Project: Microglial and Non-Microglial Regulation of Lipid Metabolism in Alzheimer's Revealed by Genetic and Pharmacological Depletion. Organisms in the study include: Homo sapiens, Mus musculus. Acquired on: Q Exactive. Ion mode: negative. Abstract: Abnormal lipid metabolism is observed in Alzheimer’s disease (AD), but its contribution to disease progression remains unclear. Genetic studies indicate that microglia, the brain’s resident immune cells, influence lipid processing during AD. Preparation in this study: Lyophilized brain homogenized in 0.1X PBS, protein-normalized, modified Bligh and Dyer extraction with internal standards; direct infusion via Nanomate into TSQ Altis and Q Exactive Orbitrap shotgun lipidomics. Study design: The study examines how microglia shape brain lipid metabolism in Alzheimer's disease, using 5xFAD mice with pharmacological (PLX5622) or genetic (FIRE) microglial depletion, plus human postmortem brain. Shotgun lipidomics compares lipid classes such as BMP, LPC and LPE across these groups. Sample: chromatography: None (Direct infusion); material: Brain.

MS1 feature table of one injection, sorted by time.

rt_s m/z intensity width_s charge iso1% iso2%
172 872.634 4.3e4 18 - - -
172 880.607 4.3e4 10 - - -
172 632.445 3.9e4 5 - - -
172 779.477 3.2e4 4 - - -
172 680.572 3.1e4 4 - - -
172 876.482 4.7e4 4 - - -
172 791.596 3.6e4 4 - - -
172 923.608 2.9e4 5 - - -
173 659.142 4.5e4 9 - - -
174 746.557 4.3e4 6 - - -
174 807.675 3.7e4 4 - - -
174 747.432 3.2e4 4 - - -
175 851.493 4.3e4 6 - - -
175 776.939 4.1e4 8 - - -
175 681.500 4.0e4 21 - - -
175 524.296 3.9e4 4 - - -
175 685.587 3.5e4 8 - - -
175 870.618 4.6e4 6 - - -
175 726.453 4.5e4 13 - - -
175 884.444 3.8e4 12 - - -
175 944.506 3.5e4 4 - - -
175 631.541 3.3e4 4 - - -
176 641.524 3.1e4 3 - - -
177 814.719 4.5e4 13 - - -
177 866.515 4.2e4 9 - - -
177 645.127 3.7e4 5 - - -
178 912.457 4.0e4 4 - - -
178 718.534 3.9e4 11 - - -
178 890.680 4.4e4 5 - - -
178 586.957 4.0e4 3 - - -
178 879.497 3.5e4 3 - - -
179 768.953 4.1e4 2 - - -
179 566.951 3.9e4 12 - - -
179 889.668 3.6e4 6 - - -
179 988.924 3.6e4 8 - - -
179 754.548 3.1e4 4 - - -
180 783.528 4.2e4 7 - - -
180 568.265 4.1e4 4 - - -
180 531.302 3.8e4 5 - - -
181 685.587 4.5e4 15 - - -
181 537.265 4.7e4 7 - - -
181 832.540 4.2e4 5 - - -
183 655.504 4.4e4 7 - - -
183 895.577 3.6e4 3 - - -
184 590.497 4.6e4 9 - - -
184 582.434 4.7e4 6 - - -
184 856.517 3.7e4 7 - - -
184 776.494 3.5e4 5 - - -
184 511.105 3.4e4 3 - - -
185 851.492 4.1e4 10 - - -
185 632.445 3.8e4 3 - - -
185 680.571 3.3e4 4 - - -
185 755.941 3.9e4 10 - - -
185 858.654 3.9e4 8 - - -
185 747.432 3.4e4 6 - - -
186 856.496 4.4e4 7 - - -
186 780.408 3.6e4 6 - - -
187 768.953 3.5e4 4 - - -
188 610.448 4.5e4 5 - - -
188 779.477 4.4e4 26 - - -
188 880.612 2.9e4 5 - - -
189 895.577 4.5e4 3 - - -
189 689.482 4.4e4 21 - - -
189 659.517 4.0e4 5 - - -
189 659.142 4.0e4 10 - - -
189 746.408 4.1e4 3 - - -
189 628.380 3.9e4 5 - - -
189 760.483 3.9e4 6 - - -
189 832.541 3.7e4 5 - - -
190 770.566 3.9e4 5 - - -
190 806.498 3.6e4 7 - - -
190 898.485 4.7e4 4 - - -
190 838.536 4.5e4 6 - - -
190 800.561 4.3e4 5 - - -
190 783.529 4.3e4 7 - - -
190 834.575 4.2e4 4 - - -
190 754.548 3.4e4 5 - - -
191 821.932 4.5e4 7 - - -
191 872.633 4.2e4 9 - - -
191 845.543 4.1e4 6 - - -
191 810.941 4.1e4 4 - - -
191 619.285 4.1e4 4 - - -
191 898.506 4.0e4 7 - - -
192 855.520 4.3e4 9 - - -
192 879.497 3.7e4 4 - - -
194 893.616 4.3e4 3 - - -
194 768.953 4.1e4 5 - - -
194 754.512 4.0e4 4 - - -
194 631.541 3.2e4 4 - - -
194 819.546 4.7e4 12 - - -
194 577.260 3.3e4 4 - - -
195 760.483 4.6e4 6 - - -
195 689.481 4.5e4 3 - - -
195 537.265 3.6e4 4 - - -
195 851.493 3.5e4 6 - - -
195 552.955 3.5e4 8 - - -
195 851.523 4.2e4 3 - - -
196 545.318 3.8e4 3 - - -
196 845.606 3.7e4 5 - - -
196 760.944 3.7e4 5 - - -
196 898.485 3.4e4 7 - - -
196 805.471 4.1e4 5 - - -
197 776.495 3.6e4 5 - - -
197 632.445 4.7e4 3 - - -
198 969.942 3.5e4 7 - - -
198 800.562 4.6e4 8 - - -
198 511.105 4.4e4 6 - - -
198 685.587 4.1e4 4 - - -
198 818.578 4.1e4 4 - - -
198 858.654 3.8e4 6 - - -
198 617.944 3.7e4 5 - - -
198 560.452 3.3e4 5 - - -
199 830.624 4.8e4 30 - - -
199 545.318 4.1e4 6 - - -
199 654.556 4.7e4 12 - - -
201 887.843 4.6e4 12 - - -
202 733.161 4.1e4 12 - - -
202 864.564 4.1e4 4 - - -
202 568.966 3.5e4 12 - - -
202 655.504 3.3e4 4 - - -
203 805.471 4.8e4 10 - - -
203 808.558 4.3e4 3 - - -
203 566.951 4.2e4 9 - - -
203 681.499 3.9e4 4 - - -
203 641.944 3.9e4 5 - - -
203 693.441 3.8e4 9 - - -
203 772.581 3.6e4 5 - - -
203 832.541 3.5e4 4 - - -
203 689.481 3.4e4 3 - - -
203 746.556 3.3e4 3 - - -
203 855.519 3.2e4 3 - - -
203 785.487 4.1e4 6 - - -
203 768.455 4.0e4 5 - - -
203 880.611 4.0e4 9 - - -
203 754.511 3.3e4 4 - - -
204 884.444 4.3e4 8 - - -
204 944.507 4.0e4 4 - - -
205 834.945 4.6e4 11 - - -
205 988.839 3.2e4 8 - - -
205 507.197 3.0e4 4 - - -
206 668.960 4.7e4 9 - - -
206 887.844 4.3e4 6 - - -
206 810.941 3.9e4 8 - - -
206 680.571 3.5e4 4 - - -
206 511.371 3.4e4 4 - - -
206 587.121 3.2e4 4 - - -
206 523.228 3.1e4 4 - - -
206 755.941 4.1e4 7 - - -
206 941.800 3.6e4 6 - - -
206 510.377 3.1e4 4 - - -
207 738.943 4.3e4 4 - - -
207 530.372 4.1e4 4 - - -
207 970.937 4.0e4 3 - - -
207 721.939 3.1e4 4 - - -
207 507.321 2.6e4 4 - - -
207 538.956 4.7e4 7 - - -
207 807.179 4.4e4 5 - - -
207 719.145 4.2e4 3 - - -
207 645.127 4.0e4 10 - - -
207 969.943 3.6e4 4 - - -
207 613.155 2.6e4 3 - - -
208 659.142 3.9e4 18 - - -
208 655.948 3.5e4 6 - - -
209 758.930 3.9e4 6 - - -
209 851.492 3.9e4 8 - - -
210 726.452 4.6e4 7 - - -
210 610.448 4.4e4 5 - - -
210 632.445 4.0e4 12 - - -
210 760.483 4.0e4 4 - - -
210 849.593 3.5e4 4 - - -
211 786.944 4.7e4 7 - - -
211 718.529 4.7e4 6 - - -
211 638.949 4.2e4 14 - - -
211 759.470 3.8e4 3 - - -
211 859.929 3.4e4 5 - - -
211 753.558 3.4e4 4 - - -
211 809.562 3.5e4 3 - - -
212 872.634 4.6e4 18 - - -
212 689.482 4.2e4 7 - - -
212 921.846 3.9e4 4 - - -
212 685.587 4.0e4 12 - - -
212 754.511 3.8e4 5 - - -
212 681.500 3.6e4 7 - - -
212 851.522 3.3e4 5 - - -
212 668.960 3.2e4 3 - - -
213 619.285 4.7e4 6 - - -
213 895.577 3.9e4 9 - - -
213 740.423 3.7e4 5 - - -
214 504.954 3.9e4 4 - - -
215 870.618 4.4e4 5 - - -
215 866.516 3.6e4 3 - - -
217 545.318 4.3e4 9 - - -
217 560.400 4.7e4 6 - - -
217 946.577 4.6e4 7 - - -
217 877.623 4.4e4 17 - - -
217 715.563 4.1e4 4 - - -
217 795.593 3.6e4 4 - - -
217 776.495 3.3e4 7 - - -
218 606.886 4.5e4 4 - - -
218 786.943 4.4e4 5 - - -
